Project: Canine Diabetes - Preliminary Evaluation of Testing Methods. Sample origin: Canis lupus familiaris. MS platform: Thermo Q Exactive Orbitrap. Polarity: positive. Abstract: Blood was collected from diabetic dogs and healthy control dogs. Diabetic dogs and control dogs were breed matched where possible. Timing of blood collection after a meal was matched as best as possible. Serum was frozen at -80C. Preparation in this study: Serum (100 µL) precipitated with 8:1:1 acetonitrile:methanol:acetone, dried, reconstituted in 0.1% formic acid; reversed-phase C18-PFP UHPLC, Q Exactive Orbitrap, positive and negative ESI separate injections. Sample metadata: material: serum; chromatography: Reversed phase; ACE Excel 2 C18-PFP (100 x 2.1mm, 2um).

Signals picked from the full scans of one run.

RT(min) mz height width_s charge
16.54 92.503 3.8e5 12 -
16.55 89.507 6.5e5 2 -
16.56 89.008 3.5e5 2 -
16.57 85.076 3.1e5 1 -
16.57 109.022 4.2e5 7 -
16.58 89.507 6.4e5 2 -
16.60 89.507 7.3e5 2 -
16.60 370.354 4.4e5 123 -
16.60 89.008 4.2e5 6 -
16.60 81.520 3.0e5 5 -
16.60 70.991 2.4e5 2 -
16.61 91.008 4.2e5 5 -
16.61 413.265 3.9e5 5 -
16.62 285.644 2.7e5 6 2
16.63 149.023 2.6e5 7 -
16.63 70.991 2.3e5 5 -
16.65 89.507 7.0e5 2 -
16.65 91.502 1.9e5 86 -
16.67 91.008 4.2e5 3 -
16.68 89.008 3.6e5 2 -
16.68 110.989 3.6e5 10 -
16.68 89.507 6.7e5 2 -
16.69 113.518 4.7e5 24 -
16.69 628.193 1.2e6 3 1
16.69 358.367 4.6e5 6 1
16.69 633.148 3.0e5 3 1
16.71 91.008 4.0e5 3 -
16.71 70.991 2.0e5 3 -
16.71 89.008 3.4e5 1 -
16.71 81.520 3.3e5 2 -
16.72 89.507 7.2e5 3 -
16.72 111.053 2.7e5 2 -
16.73 89.008 4.2e5 8 -
16.74 140.995 3.0e5 46 -
16.75 92.503 3.4e5 2 -
16.75 284.910 2.5e5 45 -
16.76 91.008 4.5e5 3 -
16.76 228.195 8.2e5 3 1
16.76 226.179 3.6e5 3 1
16.76 70.991 2.0e5 1 -
16.77 81.520 3.1e5 2 -
16.78 110.989 3.1e5 2 -
16.80 139.988 7.7e5 137 1
16.80 91.008 4.0e5 3 -
16.80 808.579 3.6e5 36 -
16.80 92.503 3.3e5 3 -
16.80 111.051 3.3e5 1 -
16.80 806.567 1.3e6 26 -
16.80 70.991 2.1e5 2 -
16.81 188.978 3.2e5 45 -
16.81 143.081 3.5e5 121 -
16.81 110.989 3.4e5 4 -
16.81 181.014 2.9e5 46 -
16.82 89.507 7.2e5 5 -
16.82 109.022 4.4e5 24 -
16.82 70.991 2.4e5 3 -
16.82 92.503 3.4e5 6 -
16.82 81.520 3.2e5 3 -
16.82 145.985 2.8e5 26 -
16.83 103.955 2.6e5 29 -
16.83 81.520 3.1e5 2 -
16.83 807.571 6.8e5 26 -
16.83 111.066 1.8e5 6 -
16.84 134.529 4.5e5 26 -
16.85 74.096 1.9e5 14 -
16.85 89.008 3.5e5 6 -
16.86 89.507 6.1e5 4 -
16.87 735.513 3.3e5 4 -
16.87 784.581 3.3e5 121 -
16.87 595.492 2.6e5 4 1
16.87 832.583 1.9e5 24 -
16.88 70.991 2.0e5 3 -
16.89 110.989 3.0e5 5 -
16.90 104.107 2.4e5 7 -
16.90 182.022 1.9e5 25 -
16.90 182.985 5.5e5 140 -
16.90 165.113 5.5e5 79 -
16.90 111.051 3.0e5 6 -
16.91 91.008 3.8e5 2 -
16.92 140.068 3.7e5 19 -
16.92 89.507 6.1e5 2 -
16.92 185.989 3.1e5 45 -
16.92 141.528 2.0e5 46 -
16.93 81.520 3.0e5 4 -
16.94 91.008 3.7e5 2 -
16.94 90.977 2.4e5 14 -
16.94 70.991 2.0e5 1 -
16.94 171.149 3.3e5 121 -
16.94 111.051 3.0e5 2 -
16.94 88.076 2.6e5 27 -
16.95 134.032 2.1e5 12 -
16.95 74.060 5.0e5 27 -
16.95 122.096 1.9e5 25 -
16.96 228.195 6.5e5 3 1
16.96 270.315 3.3e5 5 -
16.96 89.008 3.4e5 2 -
16.96 143.958 2.8e5 45 -
16.96 244.190 2.7e5 2 1
16.96 226.179 2.3e5 2 -
16.97 70.991 2.2e5 4 -
